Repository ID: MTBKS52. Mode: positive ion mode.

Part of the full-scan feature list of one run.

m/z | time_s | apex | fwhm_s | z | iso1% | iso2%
764.458 | 874 | 4.9e1 | 6 | 1 | 48 | -
511.222 | 875 | 5.9e1 | 8 | 2 | 72 | -
502.218 | 875 | 5.0e1 | 14 | 2 | 66 | -
1022.452 | 875 | 4.9e1 | 8 | - | - | -
527.233 | 875 | 4.3e1 | 7 | - | - | -
433.237 | 875 | 3.5e1 | 7 | - | - | -
493.207 | 875 | 2.6e1 | 5 | - | - | -
145.956 | 875 | 2.4e1 | 12 | - | - | -
640.129 | 875 | 2.3e1 | 8 | - | - | -
466.428 | 875 | 2.2e1 | 5 | - | - | -
758.504 | 875 | 2.2e1 | 5 | - | - | -
483.268 | 875 | 1.1e2 | 15 | 1 | 29 | -
312.259 | 875 | 7.4e1 | 17 | - | - | -
537.181 | 875 | 3.5e1 | 5 | - | - | -
607.179 | 875 | 2.7e1 | 4 | - | - | -
731.436 | 876 | 6.5e1 | 4 | - | - | -
184.988 | 876 | 6.2e1 | 5 | - | - | -
1024.458 | 876 | 3.5e1 | 13 | - | - | -
503.213 | 876 | 3.4e1 | 10 | - | - | -
1043.435 | 876 | 2.4e1 | 7 | - | - | -
271.093 | 876 | 9.3e1 | 19 | - | - | -
989.512 | 876 | 4.1e1 | 6 | 1 | 50 | -
527.228 | 876 | 3.7e1 | 9 | - | - | -
511.729 | 876 | 2.9e1 | 8 | - | - | -
1009.512 | 876 | 2.9e1 | 4 | - | - | -
1021.452 | 877 | 1.0e2 | 12 | - | - | -
1022.439 | 877 | 5.1e1 | 3 | - | - | -
543.180 | 877 | 3.4e1 | 10 | - | - | -
564.546 | 877 | 2.3e1 | 5 | - | - | -
352.322 | 878 | 5.0e1 | 3 | - | - | -
620.617 | 878 | 2.2e1 | 11 | - | - | -
640.135 | 878 | 2.2e1 | 2 | - | - | -
115.963 | 879 | 2.2e1 | 7 | - | - | -
721.363 | 879 | 5.2e1 | 3 | 1 | 49 | -
1141.540 | 879 | 5.2e1 | 2 | - | - | -
543.189 | 879 | 4.0e1 | 4 | - | - | -
368.623 | 879 | 3.3e1 | 3 | - | - | -
589.735 | 879 | 2.3e1 | 3 | - | - | -
1318.659 | 880 | 9.5e1 | 2 | - | - | -
449.255 | 880 | 7.6e1 | 17 | - | - | -
668.344 | 880 | 7.1e1 | 3 | - | - | -
724.366 | 880 | 6.9e1 | 3 | - | - | -
497.306 | 880 | 6.1e1 | 6 | - | - | -
367.623 | 880 | 4.9e1 | 4 | - | - | -
691.440 | 880 | 3.9e1 | 7 | 1 | 47 | -
588.744 | 880 | 3.5e1 | 3 | 2 | 91 | -
601.419 | 880 | 3.3e1 | 5 | - | - | -
873.515 | 880 | 2.9e1 | 3 | - | - | -
408.651 | 880 | 2.3e1 | 3 | - | - | -
389.133 | 880 | 2.3e1 | 3 | - | - | -
599.404 | 880 | 4.4e1 | 5 | - | - | -
705.371 | 880 | 3.2e1 | 6 | - | - | -
735.419 | 880 | 2.3e1 | 7 | - | - | -
617.418 | 881 | 5.5e1 | 6 | 1 | 54 | -
705.383 | 881 | 4.6e1 | 6 | 1 | 51 | -
624.314 | 881 | 4.5e1 | 4 | 2 | 64 | -
633.407 | 881 | 3.3e1 | 6 | - | - | -
508.495 | 881 | 2.2e1 | 4 | - | - | -
625.316 | 881 | 7.0e1 | 6 | 1 | 35 | -
754.493 | 881 | 4.6e1 | 4 | - | - | -
600.411 | 881 | 4.4e1 | 6 | - | - | -
547.394 | 882 | 5.6e1 | 4 | 1 | 35 | -
383.181 | 882 | 5.1e1 | 7 | - | - | -
384.182 | 882 | 4.4e1 | 3 | 2 | 37 | -
740.482 | 882 | 3.2e1 | 3 | - | - | -
510.498 | 882 | 2.5e1 | 7 | - | - | -
542.188 | 882 | 5.2e1 | 18 | - | - | -
968.552 | 882 | 3.4e1 | 5 | - | - | -
594.588 | 883 | 2.1e1 | 10 | - | - | -
291.608 | 883 | 3.0e1 | 8 | - | - | -
580.572 | 883 | 2.2e1 | 7 | - | - | -
967.533 | 884 | 6.4e1 | 6 | - | - | -
582.224 | 884 | 2.3e1 | 4 | - | - | -
550.524 | 885 | 2.2e1 | 6 | - | - | -
673.428 | 885 | 5.3e1 | 12 | 1 | 53 | -
541.394 | 885 | 2.5e1 | 5 | - | - | -
245.879 | 885 | 2.5e1 | 3 | - | - | -
314.276 | 886 | 9.2e1 | 8 | - | - | -
743.422 | 886 | 7.0e1 | 6 | 1 | 55 | -
271.091 | 886 | 4.6e1 | 8 | - | - | -
497.311 | 886 | 3.8e1 | 6 | - | - | -
304.974 | 886 | 3.3e1 | 12 | - | - | -
534.504 | 886 | 2.3e1 | 7 | - | - | -
524.505 | 887 | 2.1e1 | 5 | - | - | -
182.963 | 887 | 3.2e1 | 4 | - | - | -
486.286 | 887 | 2.8e1 | 8 | - | - | -
223.989 | 887 | 2.7e1 | 11 | - | - | -
354.334 | 888 | 6.3e1 | 3 | 1 | 24 | -
967.548 | 888 | 4.6e1 | 7 | - | - | -
691.447 | 888 | 4.4e1 | 4 | - | - | -
696.364 | 888 | 2.6e1 | 3 | 2 | 61 | -
101.071 | 888 | 2.5e1 | 27 | - | - | -
520.474 | 888 | 2.5e1 | 6 | - | - | -
527.425 | 888 | 6.0e1 | 4 | - | - | -
689.482 | 888 | 5.9e1 | 4 | - | - | -
868.552 | 888 | 4.7e1 | 3 | - | - | -
851.530 | 888 | 4.4e1 | 5 | - | - | -
468.279 | 888 | 3.0e1 | 4 | - | - | -
594.605 | 888 | 2.4e1 | 4 | - | - | -
509.416 | 889 | 9.7e1 | 3 | 1 | 36 | -
454.223 | 889 | 6.7e1 | 4 | 2 | 65 | -
455.216 | 889 | 3.7e1 | 4 | - | - | -
485.286 | 889 | 7.6e1 | 8 | - | - | -
639.130 | 889 | 2.7e1 | 9 | - | - | -
599.405 | 890 | 3.2e1 | 3 | - | - | -
636.630 | 890 | 2.4e1 | 5 | - | - | -
550.532 | 890 | 2.6e1 | 11 | - | - | -
245.878 | 890 | 2.3e1 | 5 | - | - | -
684.152 | 890 | 2.2e1 | 5 | - | - | -
582.591 | 890 | 2.2e1 | 6 | - | - | -
337.272 | 890 | 2.1e1 | 6 | - | - | -
634.634 | 891 | 2.7e1 | 5 | - | - | -
687.129 | 891 | 2.6e1 | 3 | - | - | -
767.451 | 891 | 3.1e1 | 6 | - | - | -
540.544 | 891 | 2.7e1 | 8 | - | - | -
115.963 | 891 | 2.7e1 | 11 | - | - | -
526.535 | 891 | 2.5e1 | 7 | - | - | -
223.985 | 892 | 2.4e1 | 8 | - | - | -
512.504 | 892 | 2.4e1 | 4 | - | - | -
600.408 | 892 | 4.7e1 | 8 | - | - | -
599.399 | 892 | 3.3e1 | 5 | - | - | -
270.096 | 892 | 3.1e1 | 5 | - | - | -
632.614 | 892 | 3.0e1 | 7 | - | - | -
538.530 | 892 | 2.9e1 | 3 | - | - | -
592.586 | 892 | 2.6e1 | 10 | - | - | -
542.202 | 893 | 5.7e1 | 10 | - | - | -
617.405 | 893 | 2.9e1 | 8 | - | - | -
145.957 | 893 | 2.6e1 | 7 | - | - | -
562.533 | 893 | 2.4e1 | 10 | - | - | -
620.604 | 893 | 2.2e1 | 22 | - | - | -
302.976 | 893 | 1.0e2 | 19 | - | - | -
186.982 | 893 | 4.5e1 | 21 | - | - | -
617.417 | 893 | 3.5e1 | 5 | - | - | -
682.155 | 893 | 2.7e1 | 9 | - | - | -
544.197 | 893 | 2.6e1 | 3 | - | - | -
989.517 | 893 | 2.4e1 | 6 | - | - | -
590.562 | 893 | 2.4e1 | 14 | - | - | -
558.498 | 893 | 2.2e1 | 4 | - | - | -
608.604 | 894 | 2.2e1 | 9 | - | - | -
624.637 | 894 | 2.1e1 | 9 | - | - | -
536.512 | 894 | 2.8e1 | 7 | - | - | -
315.279 | 894 | 2.5e1 | 5 | - | - | -
576.545 | 894 | 2.5e1 | 11 | - | - | -
636.643 | 894 | 2.3e1 | 3 | - | - | -
646.613 | 895 | 2.7e1 | 5 | - | - | -
506.473 | 895 | 2.6e1 | 4 | - | - | -
643.118 | 895 | 2.5e1 | 5 | - | - | -
165.989 | 895 | 2.3e1 | 11 | - | - | -
601.402 | 895 | 2.1e1 | 4 | - | - | -
140.995 | 896 | 5.6e1 | 19 | - | - | -
582.222 | 896 | 3.6e1 | 6 | - | - | -
969.561 | 897 | 6.3e1 | 19 | - | - | -
542.198 | 897 | 6.2e1 | 12 | - | - | -
141.981 | 897 | 6.0e1 | 12 | - | - | -
486.287 | 897 | 3.3e1 | 6 | - | - | -
291.612 | 897 | 2.7e1 | 9 | - | - | -
650.646 | 897 | 2.6e1 | 7 | - | - | -
565.543 | 897 | 2.3e1 | 4 | - | - | -
336.326 | 898 | 6.7e1 | 4 | - | - | -
1025.468 | 898 | 4.1e1 | 14 | - | - | -
641.137 | 898 | 3.7e1 | 9 | - | - | -
599.412 | 898 | 3.6e1 | 15 | - | - | -
618.593 | 898 | 2.6e1 | 3 | - | - | -
543.201 | 899 | 9.8e1 | 28 | - | - | -
1013.538 | 899 | 3.0e1 | 2 | - | - | -
548.505 | 899 | 2.9e1 | 3 | - | - | -
1027.489 | 899 | 2.6e1 | 8 | - | - | -
239.236 | 899 | 2.6e1 | 11 | - | - | -
138.977 | 899 | 2.4e1 | 6 | - | - | -
513.239 | 899 | 2.2e1 | 6 | - | - | -
302.973 | 899 | 9.7e1 | 3 | - | - | -
505.254 | 899 | 8.8e1 | 7 | - | - | -
449.264 | 899 | 8.2e1 | 30 | 1 | 36 | -
245.224 | 899 | 3.7e1 | 3 | - | - | -
263.238 | 900 | 9.5e1 | 3 | - | - | -
282.277 | 900 | 8.6e1 | 8 | - | - | -
831.515 | 900 | 5.8e1 | 3 | - | - | -
510.494 | 900 | 3.9e1 | 11 | 1 | 44 | -
606.590 | 900 | 3.7e1 | 8 | - | - | -
245.882 | 900 | 3.7e1 | 7 | - | - | -
529.247 | 900 | 7.8e1 | 9 | - | - | -
641.127 | 900 | 3.7e1 | 10 | - | - | -
468.281 | 900 | 3.6e1 | 6 | - | - | -
809.375 | 900 | 2.8e1 | 4 | - | - | -
738.482 | 900 | 2.7e1 | 2 | - | - | -
499.318 | 900 | 2.4e1 | 4 | - | - | -
485.286 | 901 | 9.8e1 | 6 | 1 | 29 | -
508.481 | 901 | 3.1e1 | 8 | - | - | -
576.539 | 901 | 3.0e1 | 5 | - | - | -
648.629 | 901 | 2.7e1 | 5 | - | - | -
610.621 | 901 | 2.6e1 | 4 | - | - | -
315.273 | 901 | 2.6e1 | 15 | - | - | -
399.393 | 901 | 2.4e1 | 7 | - | - | -
607.583 | 901 | 2.2e1 | 9 | - | - | -
758.530 | 901 | 2.2e1 | 3 | - | - | -
533.418 | 901 | 9.7e1 | 7 | 1 | 32 | -
713.485 | 901 | 6.2e1 | 4 | - | - | -
551.431 | 901 | 4.5e1 | 3 | - | - | -
223.989 | 901 | 3.5e1 | 10 | - | - | -
594.591 | 901 | 3.4e1 | 15 | - | - | -
588.551 | 901 | 2.6e1 | 5 | - | - | -
482.463 | 901 | 2.6e1 | 6 | - | - | -
643.128 | 901 | 2.4e1 | 4 | - | - | -
684.161 | 901 | 2.3e1 | 4 | - | - | -
336.321 | 902 | 9.8e1 | 3 | - | - | -
304.973 | 902 | 4.7e1 | 13 | - | - | -
992.561 | 902 | 4.6e1 | 8 | - | - | -
1013.529 | 902 | 3.8e1 | 12 | - | - | -
524.517 | 902 | 3.5e1 | 6 | - | - | -
604.581 | 902 | 3.4e1 | 11 | - | - | -
271.092 | 902 | 2.8e1 | 7 | - | - | -
630.585 | 902 | 2.7e1 | 3 | - | - | -
629.173 | 902 | 2.4e1 | 6 | - | - | -
545.206 | 902 | 2.3e1 | 12 | - | - | -
243.883 | 902 | 7.3e1 | 22 | - | - | -
509.265 | 902 | 4.6e1 | 3 | - | - | -
494.471 | 902 | 3.7e1 | 2 | - | - | -
582.584 | 902 | 3.3e1 | 4 | - | - | -
687.142 | 902 | 2.7e1 | 5 | - | - | -
506.466 | 902 | 2.4e1 | 11 | - | - | -
484.486 | 902 | 2.3e1 | 10 | - | - | -
1023.453 | 902 | 2.2e1 | 6 | - | - | -
283.277 | 902 | 2.2e1 | 6 | - | - | -
644.597 | 903 | 2.6e1 | 3 | - | - | -
609.245 | 903 | 8.0e1 | 4 | - | - | -
544.206 | 903 | 3.4e1 | 11 | - | - | -
650.651 | 903 | 3.3e1 | 8 | - | - | -
618.587 | 903 | 2.9e1 | 4 | - | - | -
620.254 | 903 | 2.4e1 | 3 | - | - | -
1047.458 | 903 | 2.4e1 | 7 | - | - | -
603.409 | 903 | 2.4e1 | 5 | - | - | -
538.204 | 903 | 2.4e1 | 5 | - | - | -
971.592 | 903 | 2.3e1 | 7 | - | - | -
140.995 | 904 | 7.2e1 | 6 | - | - | -
580.207 | 904 | 3.8e1 | 10 | - | - | -
554.427 | 904 | 3.6e1 | 7 | - | - | -
496.486 | 904 | 3.5e1 | 16 | - | - | -
548.515 | 904 | 3.4e1 | 4 | - | - | -
576.550 | 904 | 3.4e1 | 3 | - | - | -
682.152 | 904 | 3.0e1 | 7 | - | - | -
568.577 | 904 | 2.9e1 | 7 | - | - | -
991.543 | 904 | 8.4e1 | 20 | - | - | -
713.474 | 904 | 7.6e1 | 7 | - | - | -
730.507 | 904 | 6.5e1 | 7 | - | - | -
632.599 | 904 | 3.2e1 | 4 | - | - | -
538.197 | 904 | 2.8e1 | 4 | - | - | -
616.574 | 904 | 2.4e1 | 3 | - | - | -
737.476 | 905 | 6.1e1 | 4 | 1 | 32 | -
551.427 | 905 | 4.8e1 | 2 | - | - | -
574.532 | 905 | 3.6e1 | 7 | - | - | -
714.495 | 905 | 3.1e1 | 5 | - | - | -
223.984 | 905 | 2.9e1 | 4 | - | - | -
662.652 | 905 | 2.4e1 | 10 | - | - | -
531.269 | 905 | 2.3e1 | 7 | - | - | -
586.526 | 905 | 2.2e1 | 9 | - | - | -
385.196 | 905 | 3.9e1 | 6 | - | - | -
580.199 | 905 | 3.8e1 | 5 | - | - | -
524.510 | 905 | 3.7e1 | 14 | - | - | -
709.117 | 905 | 2.3e1 | 9 | - | - | -
468.272 | 905 | 2.3e1 | 6 | 1 | 39 | -
337.270 | 905 | 2.2e1 | 3 | - | - | -
291.269 | 906 | 6.1e1 | 4 | - | - | -
522.501 | 906 | 3.8e1 | 6 | - | - | -
284.908 | 906 | 3.2e1 | 3 | - | - | -
526.524 | 906 | 3.1e1 | 6 | - | - | -
733.443 | 906 | 6.7e1 | 6 | 1 | 45 | -
536.518 | 906 | 4.2e1 | 14 | - | - | -
568.568 | 906 | 3.1e1 | 5 | 1 | 59 | -
687.130 | 906 | 2.7e1 | 7 | - | - | -
140.994 | 907 | 9.3e1 | 17 | - | - | -
485.283 | 907 | 7.3e1 | 11 | - | - | -
970.569 | 907 | 4.1e1 | 17 | - | - | -
562.525 | 907 | 3.8e1 | 5 | 1 | 57 | -
636.636 | 907 | 2.6e1 | 3 | - | - | -
509.277 | 907 | 4.0e1 | 5 | - | - | -
578.560 | 907 | 3.9e1 | 4 | 1 | 56 | -
648.636 | 907 | 3.4e1 | 11 | - | - | -
110.018 | 907 | 2.4e1 | 16 | - | - | -
551.531 | 907 | 2.2e1 | 5 | - | - | -
286.905 | 907 | 2.1e1 | 5 | - | - | -
113.014 | 908 | 9.6e1 | 42 | - | - | -
165.990 | 908 | 4.7e1 | 20 | - | - | -
632.610 | 908 | 3.7e1 | 12 | - | - | -
239.237 | 908 | 3.5e1 | 4 | - | - | -
138.982 | 908 | 2.9e1 | 6 | - | - | -
576.543 | 908 | 4.2e1 | 9 | - | - | -
608.612 | 908 | 3.9e1 | 11 | - | - | -
559.376 | 908 | 3.3e1 | 7 | - | - | -
468.278 | 908 | 3.0e1 | 5 | - | - | -
117.962 | 908 | 2.8e1 | 10 | - | - | -
565.545 | 908 | 2.3e1 | 4 | - | - | -
629.169 | 908 | 2.3e1 | 5 | - | - | -
522.490 | 909 | 3.9e1 | 7 | - | - | -
508.487 | 909 | 3.8e1 | 7 | - | - | -
579.563 | 909 | 2.7e1 | 7 | - | - | -
554.434 | 909 | 2.6e1 | 5 | - | - | -
291.611 | 909 | 2.4e1 | 8 | - | - | -
616.575 | 909 | 2.2e1 | 4 | - | - | -
100.011 | 909 | 6.0e1 | 43 | - | - | -
594.596 | 909 | 3.5e1 | 6 | - | - | -
678.461 | 909 | 3.4e1 | 5 | - | - | -
572.507 | 909 | 2.3e1 | 7 | - | - | -
529.249 | 910 | 7.8e1 | 19 | 1 | 30 | -
611.460 | 910 | 2.5e1 | 3 | - | - | -
112.516 | 910 | 1.0e2 | 43 | - | - | -
633.408 | 910 | 4.4e1 | 5 | - | - | -
284.911 | 910 | 3.7e1 | 13 | - | - | -
453.776 | 910 | 3.1e1 | 4 | - | - | -
100.960 | 910 | 2.3e1 | 9 | - | - | -
617.414 | 911 | 7.1e1 | 3 | - | - | -
449.259 | 911 | 5.9e1 | 12 | - | - | -
145.956 | 911 | 5.3e1 | 19 | - | - | -
522.502 | 911 | 4.5e1 | 7 | - | - | -
580.204 | 911 | 3.3e1 | 8 | - | - | -
381.215 | 911 | 3.0e1 | 4 | - | - | -
616.415 | 911 | 2.6e1 | 5 | - | - | -
623.626 | 911 | 2.4e1 | 6 | - | - | -
518.468 | 911 | 2.3e1 | 8 | - | - | -
630.592 | 911 | 2.3e1 | 5 | - | - | -
830.508 | 911 | 5.9e1 | 4 | - | - | -
600.419 | 911 | 5.6e1 | 4 | - | - | -
592.578 | 911 | 5.1e1 | 3 | 1 | 43 | -
872.493 | 911 | 4.5e1 | 4 | 1 | 34 | -
624.628 | 911 | 4.2e1 | 9 | - | - | -
510.392 | 911 | 3.8e1 | 6 | - | - | -
534.491 | 911 | 3.7e1 | 4 | - | - | -
590.564 | 911 | 3.2e1 | 9 | - | - | -
634.615 | 911 | 3.0e1 | 5 | - | - | -
967.560 | 911 | 2.7e1 | 6 | 1 | 56 | -
600.545 | 911 | 2.3e1 | 6 | - | - | -
603.555 | 911 | 2.2e1 | 5 | - | - | -
515.356 | 912 | 5.6e1 | 8 | - | - | -
872.508 | 912 | 4.6e1 | 3 | - | - | -
620.610 | 912 | 3.8e1 | 5 | - | - | -
520.481 | 912 | 3.6e1 | 25 | - | - | -
609.611 | 912 | 2.3e1 | 14 | - | - | -
101.008 | 912 | 4.2e1 | 29 | - | - | -
582.593 | 912 | 3.9e1 | 10 | - | - | -
588.546 | 912 | 3.1e1 | 11 | - | - | -
652.652 | 912 | 2.7e1 | 5 | - | - | -
509.496 | 912 | 2.6e1 | 4 | - | - | -
629.178 | 912 | 2.4e1 | 6 | - | - | -
641.127 | 912 | 2.3e1 | 9 | - | - | -
245.880 | 913 | 4.6e1 | 22 | - | - | -
534.498 | 913 | 4.3e1 | 19 | - | - | -
546.503 | 913 | 3.4e1 | 13 | - | - | -
465.263 | 913 | 2.6e1 | 8 | - | - | -
117.959 | 913 | 3.2e1 | 18 | - | - | -
662.650 | 913 | 2.9e1 | 4 | - | - | -
582.227 | 913 | 2.7e1 | 3 | - | - | -
614.552 | 913 | 2.1e1 | 5 | - | - | -
606.590 | 914 | 4.9e1 | 7 | - | - | -
578.563 | 914 | 4.8e1 | 3 | - | - | -
824.541 | 914 | 4.4e1 | 8 | 1 | 84 | -
223.990 | 914 | 4.3e1 | 12 | - | - | -
101.506 | 914 | 3.9e1 | 37 | - | - | -
413.270 | 914 | 2.7e1 | 6 | - | - | -
687.132 | 914 | 2.5e1 | 4 | - | - | -
577.550 | 914 | 2.3e1 | 5 | - | - | -
512.512 | 914 | 4.4e1 | 20 | - | - | -
526.520 | 914 | 3.9e1 | 7 | - | - | -
618.587 | 914 | 2.9e1 | 3 | - | - | -
682.154 | 914 | 2.3e1 | 3 | - | - | -
186.981 | 915 | 6.0e1 | 23 | - | - | -
636.629 | 915 | 3.7e1 | 10 | - | - | -
660.642 | 915 | 3.3e1 | 12 | - | - | -
650.652 | 915 | 3.2e1 | 6 | - | - | -
539.205 | 915 | 2.5e1 | 4 | - | - | -
586.525 | 915 | 2.4e1 | 5 | - | - | -
468.451 | 915 | 2.2e1 | 6 | - | - | -
471.326 | 915 | 6.5e1 | 8 | 1 | 37 | -
538.531 | 915 | 5.0e1 | 7 | - | - | -
540.545 | 915 | 4.9e1 | 22 | - | - | -
582.583 | 915 | 3.7e1 | 6 | - | - | -
427.296 | 916 | 6.2e1 | 2 | - | - | -
576.535 | 916 | 4.0e1 | 3 | - | - | -
308.296 | 916 | 3.4e1 | 4 | - | - | -
624.642 | 916 | 3.1e1 | 7 | - | - | -
605.577 | 916 | 2.2e1 | 8 | - | - | -
243.884 | 916 | 8.3e1 | 20 | - | - | -
548.511 | 916 | 4.8e1 | 3 | - | - | -
973.558 | 916 | 4.2e1 | 3 | - | - | -
634.623 | 916 | 3.8e1 | 5 | - | - | -
585.382 | 916 | 2.4e1 | 2 | - | - | -
167.985 | 916 | 2.4e1 | 11 | - | - | -
604.585 | 917 | 3.7e1 | 8 | - | - | -
496.479 | 917 | 3.4e1 | 4 | 1 | 50 | -
539.531 | 917 | 2.7e1 | 11 | - | - | -
100.958 | 917 | 2.5e1 | 18 | - | - | -
680.703 | 917 | 2.4e1 | 3 | - | - | -
974.546 | 917 | 2.3e1 | 5 | - | - | -
686.643 | 917 | 2.2e1 | 5 | - | - | -
393.202 | 917 | 6.5e1 | 4 | - | - | -
182.963 | 917 | 5.7e1 | 12 | - | - | -
552.540 | 917 | 5.5e1 | 8 | - | - | -
566.560 | 917 | 5.1e1 | 17 | - | - | -
532.474 | 917 | 2.5e1 | 5 | - | - | -
313.906 | 917 | 2.4e1 | 3 | - | - | -
450.380 | 917 | 2.3e1 | 4 | - | - | -
314.276 | 918 | 4.5e1 | 2 | - | - | -
